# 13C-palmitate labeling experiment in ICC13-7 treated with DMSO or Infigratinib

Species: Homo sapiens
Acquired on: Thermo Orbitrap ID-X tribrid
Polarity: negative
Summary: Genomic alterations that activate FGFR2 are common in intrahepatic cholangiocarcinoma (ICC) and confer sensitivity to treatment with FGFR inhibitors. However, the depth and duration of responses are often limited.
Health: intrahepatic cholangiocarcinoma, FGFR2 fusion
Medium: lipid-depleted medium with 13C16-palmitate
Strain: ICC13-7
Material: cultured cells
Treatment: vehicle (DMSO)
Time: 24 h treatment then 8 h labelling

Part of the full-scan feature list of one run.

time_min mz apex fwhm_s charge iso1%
21.12 143.991 1.1e5 12 - -
21.12 156.955 1.1e5 5 - -
21.13 162.960 7.5e5 5 - -
21.13 116.960 1.1e5 9 1 1
21.13 138.941 1.0e5 9 - -
21.16 408.855 5.7e5 44 - -
21.16 116.960 4.9e5 7 - -
21.16 182.931 4.1e5 19 - -
21.16 138.942 3.7e5 7 - -
21.16 386.873 1.2e5 32 - -
21.16 250.940 1.2e5 115 - -
21.16 302.891 1.1e5 39 - -
21.16 206.911 1.1e5 37 - -
21.17 144.975 1.7e6 5 - -
21.17 188.939 1.4e6 5 - -
21.17 162.960 1.2e6 5 - -
21.17 178.934 2.2e5 9 - -
21.17 100.002 2.1e5 9 1 10
21.20 184.968 9.3e5 5 - -
21.20 416.842 8.2e5 39 - -
21.20 375.869 3.9e5 42 1 7
21.20 522.806 2.8e5 42 - -
21.20 456.834 2.8e5 39 - -
21.20 372.878 1.6e5 39 - -
21.20 134.973 1.6e5 7 - -
21.20 143.991 1.4e5 5 - -
21.20 428.864 1.1e5 21 - -
21.20 246.904 9.7e4 39 - -
21.21 162.960 7.6e5 9 - -
21.21 165.974 1.7e5 8 1 7
21.24 244.906 1.3e6 21 - -
21.24 310.878 9.6e5 37 1 3
21.24 182.931 4.0e5 9 - -
21.24 288.896 2.5e5 37 - -
21.24 628.770 2.2e5 39 - -
21.24 500.824 2.0e5 37 - -
21.24 363.860 1.6e5 32 - -
21.24 287.912 1.3e5 32 - -
21.24 394.860 1.3e5 37 - -
21.25 160.949 5.5e5 12 1 2
21.25 100.002 5.5e5 12 - -
21.25 165.973 5.4e5 9 - -
21.25 138.942 4.3e5 7 - -
21.25 134.973 1.4e5 9 - -
21.27 140.978 3.4e5 44 - -
21.27 178.934 2.3e5 12 - -
21.27 562.798 1.3e5 39 - -
21.27 156.955 9.9e4 11 - -
21.29 116.960 6.1e5 9 1 0
21.29 100.985 4.5e5 12 - -
21.29 188.939 2.1e5 8 - -
21.31 355.873 9.7e5 39 1 5
21.31 145.979 1.2e5 14 - -
21.33 175.043 1.5e5 7 1 8
21.33 134.973 1.4e5 5 - -
21.36 116.960 4.3e5 5 1 0
21.36 165.974 2.3e5 8 - -
21.39 76.970 5.7e5 41 - -
21.39 182.931 3.4e5 5 - -
21.39 221.940 1.2e5 32 - -
21.39 428.864 1.2e5 18 - -
21.39 344.882 1.1e5 32 - -
21.40 165.973 4.8e5 5 1 3
21.40 160.949 4.1e5 9 - -
21.40 138.942 3.2e5 11 - -
21.40 116.960 2.8e5 8 1 0
21.40 143.991 2.1e5 11 - -
21.40 134.973 1.3e5 5 - -
21.43 100.002 5.8e5 16 - -
21.43 166.959 2.7e5 7 - -
21.43 182.931 2.6e5 11 - -
21.44 162.960 8.7e5 5 - -
21.44 116.960 3.3e5 11 1 0
21.44 165.974 2.3e5 7 1 5
21.44 100.002 1.2e5 9 - -
21.44 138.942 9.7e4 7 - -
21.47 178.934 1.3e5 12 - -
21.47 353.888 1.2e5 18 - -
21.48 165.973 5.2e5 9 - -
21.48 116.960 2.2e5 9 - -
21.48 143.991 1.8e5 9 - -
21.48 175.043 1.5e5 9 1 8
21.48 134.973 9.8e4 7 - -
21.50 401.871 1.7e5 61 - -
21.52 162.960 9.1e5 6 1 1
21.54 311.897 1.2e5 42 - -
21.56 144.975 1.7e6 3 1 7
21.56 162.960 1.2e6 5 1 1
21.56 160.949 1.7e5 9 - -
21.56 175.043 1.3e5 9 - -
21.58 336.895 5.9e5 32 - -
21.58 166.959 2.8e5 7 - -
21.58 420.877 2.1e5 28 - -
21.58 138.941 1.1e5 9 - -
21.58 355.920 1.1e5 64 - -
21.58 245.958 1.0e5 67 - -
21.59 162.960 9.5e5 7 - -
21.59 165.974 2.6e5 5 1 5
21.62 100.002 5.2e5 7 1 2
21.62 483.866 1.5e5 51 - -
21.63 100.002 2.6e5 9 1 3
21.63 143.991 1.8e5 5 1 5
21.63 134.973 9.7e4 7 - -
21.66 311.930 5.5e5 64 - -
21.66 165.973 5.0e5 7 1 2
21.66 377.902 3.3e5 64 - -
21.66 546.824 3.0e5 93 - -
21.66 568.832 1.4e5 53 - -
21.66 356.399 1.2e5 39 - -
21.66 453.850 1.2e5 39 - -
21.66 409.886 9.8e4 41 - -
21.67 162.960 1.0e6 9 1 1
21.67 144.976 6.3e5 5 - -
21.67 166.958 5.8e5 5 - -
21.70 165.973 5.1e5 9 1 2
21.70 314.900 2.3e5 71 - -
21.70 183.984 1.8e5 37 - -
21.70 417.894 1.8e5 64 - -
21.71 100.002 5.9e5 11 - -
21.71 134.973 2.0e5 25 - -
21.71 143.991 1.9e5 7 - -
21.71 175.043 1.3e5 5 - -
21.73 205.966 9.2e5 74 - -
21.73 271.938 8.6e5 71 - -
21.73 462.868 1.7e5 86 - -
21.73 368.384 1.4e5 46 - -
21.73 336.403 1.1e5 48 - -
21.75 162.960 1.0e6 5 - -
21.77 612.796 7.5e5 57 - -
21.77 389.877 6.0e5 55 - -
21.77 824.724 2.9e5 53 - -
21.77 295.405 1.3e5 41 - -
21.79 165.973 4.7e5 9 - -
21.79 175.043 1.6e5 8 - -
21.81 440.860 1.1e6 100 - -
21.81 431.868 3.4e5 79 1 7
21.81 559.814 1.8e5 41 - -
21.81 401.871 1.8e5 37 - -
21.81 515.850 1.2e5 41 - -
21.81 368.884 1.2e5 39 - -
21.81 364.879 1.1e5 46 - -
21.81 665.778 1.0e5 37 - -
21.81 451.877 9.8e4 48 - -
21.82 162.960 9.4e5 6 1 1
21.82 100.985 6.0e5 9 - -
21.82 188.939 3.4e5 8 - -
21.85 100.002 5.1e5 6 - -
21.85 348.387 3.0e5 41 2 49
21.85 312.914 2.9e5 105 - -
21.85 420.877 1.8e5 25 - -
21.85 621.814 9.8e4 30 - -
21.86 144.975 1.7e6 5 1 2
21.86 165.973 5.2e5 9 1 3
21.86 143.991 1.7e5 7 1 4
21.89 484.850 4.9e5 98 - -
21.90 162.960 1.0e6 7 - -
21.90 188.940 4.4e5 5 - -
21.90 100.002 1.3e5 11 - -
21.92 506.832 8.8e5 98 - -
21.92 268.924 5.2e5 105 1 4
21.92 161.976 2.5e5 71 - -
21.92 473.859 1.9e5 48 - -
21.92 718.760 1.3e5 43 - -
21.92 526.841 1.3e5 53 - -
21.92 590.814 1.1e5 55 - -
21.94 100.002 5.6e5 9 1 4
21.94 134.973 1.9e5 9 - -
21.94 143.991 1.3e5 5 - -
21.96 378.886 6.1e5 91 - -
21.96 440.886 2.5e5 103 - -
21.96 295.907 1.4e5 100 - -
21.98 162.960 9.5e5 5 - -
21.98 144.976 4.0e5 5 - -
21.98 165.974 2.4e5 7 - -
22.00 325.904 2.5e5 96 - -
22.00 401.369 1.6e5 60 - -
22.00 397.864 1.0e5 9 - -
22.01 165.973 4.3e5 5 - -
22.01 134.973 1.9e5 7 - -
22.01 143.991 1.2e5 7 - -
22.01 156.955 1.0e5 5 - -
22.04 100.002 4.9e5 7 - -
22.04 140.978 2.8e5 18 - -
22.04 96.988 1.7e5 120 - -
22.05 162.960 9.2e5 9 1 1
22.08 356.904 4.4e5 49 1 7
22.08 140.978 2.8e5 9 - -
22.08 160.949 1.8e5 15 1 1
22.08 116.960 1.6e5 14 - -
22.08 105.000 1.4e5 21 - -
22.08 353.888 1.1e5 41 - -
22.08 178.934 1.0e5 8 - -
22.08 156.955 1.0e5 5 - -
22.09 175.043 2.4e5 40 1 6
22.09 138.942 2.1e5 10 - -
22.09 134.973 1.7e5 9 - -
22.11 165.973 4.7e5 3 - -
22.11 116.960 2.4e5 12 - -
22.13 162.960 8.8e5 5 - -
22.13 165.974 1.9e5 7 - -
22.15 100.002 3.7e5 12 - -
22.15 140.978 2.6e5 5 - -
22.15 156.955 1.0e5 26 - -
22.17 162.960 1.3e6 9 1 1
22.17 165.973 5.1e5 11 - -
22.17 100.002 2.2e5 8 - -
22.17 138.941 1.2e5 7 - -
22.19 344.882 1.1e5 16 - -
22.21 165.974 1.8e5 5 - -
22.23 165.973 3.6e5 7 - -
22.23 182.931 3.0e5 12 - -
22.23 302.891 1.0e5 40 - -
22.24 166.958 1.7e6 3 - -
22.24 144.975 1.3e6 5 1 1
22.24 188.939 1.2e6 6 - -
22.24 162.960 1.2e6 8 - -
22.24 100.002 3.7e5 7 - -
22.24 138.942 3.7e5 5 1 0
22.24 165.973 2.8e5 5 - -
22.24 134.973 1.8e5 21 - -
22.27 116.960 5.0e5 12 1 0
22.27 140.978 2.6e5 7 - -
22.27 178.934 2.1e5 11 - -
22.27 439.855 9.8e4 28 - -
22.31 184.968 9.6e5 21 - -
22.31 355.873 8.0e5 33 - -
22.31 160.949 5.7e5 14 - -
22.31 375.869 3.3e5 17 1 7
22.31 394.860 1.9e5 31 - -
22.31 456.860 1.1e5 36 - -
22.32 100.986 7.1e5 7 - -
22.32 138.941 4.6e5 5 - -
22.32 165.973 3.1e5 7 1 3
22.32 100.002 2.8e5 5 - -
22.35 416.842 9.5e5 34 1 5
22.35 116.960 6.1e5 7 - -
22.35 182.931 5.1e5 7 - -
22.35 628.770 2.1e5 28 - -
22.35 372.878 1.8e5 21 - -
22.35 397.864 1.7e5 23 - -
22.36 138.942 2.3e5 5 - -
22.39 116.960 7.2e5 7 - -
22.39 160.949 6.7e5 7 1 2
22.39 178.934 3.8e5 9 - -
22.39 456.834 2.8e5 34 - -
22.39 522.806 2.6e5 33 - -
22.39 100.002 1.9e5 16 1 10
22.39 562.799 1.3e5 28 - -
22.40 162.960 8.7e5 5 1 1
22.40 138.942 7.2e5 5 - -
22.40 100.986 7.1e5 5 - -
22.40 144.976 5.2e5 5 - -
22.40 188.939 4.4e5 8 - -
22.40 165.973 1.1e5 7 - -
22.43 310.878 1.4e6 19 - -
22.43 116.960 8.2e5 7 - -
22.43 182.931 7.4e5 6 - -
22.43 500.824 2.7e5 26 - -
22.43 363.860 2.7e5 17 - -
22.43 140.978 1.9e5 10 - -
22.44 162.960 7.5e5 3 - -
22.47 116.960 1.1e6 5 - -
22.47 350.870 8.3e5 36 1 3
22.47 138.942 8.1e5 5 - -
22.47 372.878 2.5e5 20 - -
22.47 166.959 1.9e5 15 - -
22.47 105.000 1.4e5 9 - -
22.47 312.876 9.9e4 36 - -
22.51 116.960 1.3e6 7 - -
22.51 138.942 1.1e6 7 - -
22.51 178.934 5.8e5 9 - -
22.51 288.896 5.7e5 37 - -
22.51 246.904 1.5e5 36 - -
22.51 134.973 1.4e5 15 - -
22.51 538.780 1.3e5 25 - -
22.51 472.808 1.0e5 22 - -
22.52 160.949 1.2e6 10 1 0
22.55 138.941 1.2e6 7 - -
22.55 178.934 6.3e5 10 - -
22.55 516.798 1.2e5 27 - -
22.56 138.941 3.5e5 5 - -
22.56 118.958 1.0e5 6 - -
22.59 182.931 1.5e6 16 - -
22.60 160.949 1.3e6 10 1 0
22.60 116.960 4.6e5 5 - -
22.60 100.985 2.2e5 6 - -
22.63 178.934 6.6e5 5 - -
22.63 432.816 3.9e5 27 - -
22.63 366.844 2.8e5 35 - -
22.63 140.978 1.5e5 12 - -
22.63 266.914 1.3e5 40 - -
22.63 200.942 1.3e5 35 - -
22.63 410.834 1.0e5 27 - -
22.65 122.967 1.1e6 8 - -
22.65 138.941 3.7e5 8 1 2
22.65 144.975 1.5e5 5 - -
22.67 166.957 1.6e6 5 - -
22.67 138.941 1.4e6 8 1 1
22.67 178.934 6.2e5 10 - -
22.67 326.851 5.7e5 35 1 4
22.67 448.790 1.6e5 28 - -
22.69 122.967 9.2e5 10 - -
22.72 138.941 1.5e6 10 - -
22.72 160.949 1.3e6 8 - -
22.72 260.880 8.2e5 36 - -
22.72 388.852 1.5e5 35 - -
22.72 154.915 1.5e5 5 - -
22.73 116.960 5.4e5 5 1 4
22.73 100.986 1.6e5 8 - -
22.76 220.887 1.6e6 30 - -
22.76 166.957 1.3e6 7 - -
22.76 198.905 3.2e5 15 - -
22.76 236.861 1.7e5 12 - -
22.76 262.878 1.0e5 36 - -
22.76 382.818 9.7e4 33 - -
22.77 138.941 1.4e6 5 - -
22.77 160.949 1.4e6 5 1 2
22.77 122.967 1.2e6 7 1 1
22.77 166.957 9.2e5 5 - -
22.77 144.975 9.1e5 4 - -
22.77 175.043 2.8e5 7 1 5
22.80 182.931 1.4e6 30 - -
22.80 166.957 1.2e6 15 - -
22.80 304.869 3.0e5 36 1 3
22.81 144.975 1.3e6 5 - -
22.81 160.949 4.0e5 5 1 8
22.81 138.942 3.8e5 5 - -
22.81 162.960 1.7e5 5 - -
22.84 220.887 1.7e6 10 1 2
22.84 188.939 1.3e6 14 - -
22.84 162.960 1.2e6 5 - -
22.84 178.934 4.9e5 18 - -
22.84 342.825 1.7e5 31 1 6
22.84 276.854 1.3e5 33 - -
22.84 282.888 1.1e5 44 - -
22.85 138.941 1.4e6 5 - -
22.85 160.949 1.3e6 5 - -
22.85 122.968 9.3e5 5 1 2
22.85 116.959 8.0e5 5 - -
22.85 175.043 3.1e5 5 - -
22.88 144.975 1.1e6 8 - -
22.88 72.970 3.4e5 33 - -
22.88 154.915 1.8e5 10 - -
22.88 320.843 1.3e5 36 - -
22.89 116.960 5.8e5 5 1 3
22.89 122.967 5.4e5 8 1 3
22.89 138.942 3.3e5 5 1 1
22.92 94.981 1.5e6 8 1 6
22.92 160.949 1.1e6 8 1 1
22.92 138.941 1.1e6 8 1 0
22.92 162.960 7.8e5 11 - -
22.92 212.075 7.1e5 21 - -
22.92 175.043 3.4e5 10 - -
22.92 78.959 1.6e5 23 - -
22.94 122.967 6.5e5 11 1 1
22.94 116.959 5.6e5 5 1 3
22.94 160.949 3.8e5 10 1 2
22.97 160.949 1.1e6 8 1 1
22.97 144.975 8.7e5 13 - -
22.97 76.970 6.1e5 16 - -
22.97 154.916 1.7e5 3 - -
22.97 105.000 1.3e5 11 - -
23.01 166.958 7.3e5 5 - -
23.01 212.075 6.4e5 11 - -
23.03 138.941 1.0e6 5 - -
23.06 94.981 1.5e6 13 - -
23.06 220.887 1.1e6 19 - -
23.06 166.957 6.1e5 6 - -
23.06 175.043 3.7e5 5 1 5
23.06 154.915 1.5e5 8 - -
23.07 160.949 9.5e5 11 1 2
23.07 116.959 5.4e5 14 - -
23.10 138.941 8.2e5 8 - -
23.10 76.970 5.8e5 11 - -
23.10 175.043 3.5e5 5 1 5
23.10 90.971 1.7e5 16 - -
23.10 105.000 1.6e5 19 - -
23.10 118.958 1.3e5 16 1 1
23.12 122.967 4.1e5 5 - -
23.12 160.949 3.9e5 5 - -
23.12 138.941 2.4e5 5 - -
23.15 116.960 1.7e6 8 - -
23.15 160.949 6.7e5 8 1 2
23.15 144.975 5.7e5 11 - -
23.16 116.959 5.3e5 5 - -
23.19 116.959 1.6e6 8 - -
23.19 94.981 1.5e6 11 - -
23.19 138.941 7.3e5 11 1 0
23.19 160.949 6.8e5 5 1 0
23.19 188.939 3.8e5 10 - -
23.19 122.967 3.8e5 13 - -
23.19 162.960 3.7e5 8 - -
23.19 154.915 1.1e5 11 - -
23.21 116.959 5.2e5 8 - -
23.21 122.967 3.6e5 8 - -
23.21 138.942 2.1e5 5 1 1
23.21 118.958 9.8e4 5 - -
23.24 116.960 1.5e6 5 - -
23.24 138.941 6.5e5 11 1 0
23.24 160.949 6.1e5 8 1 0
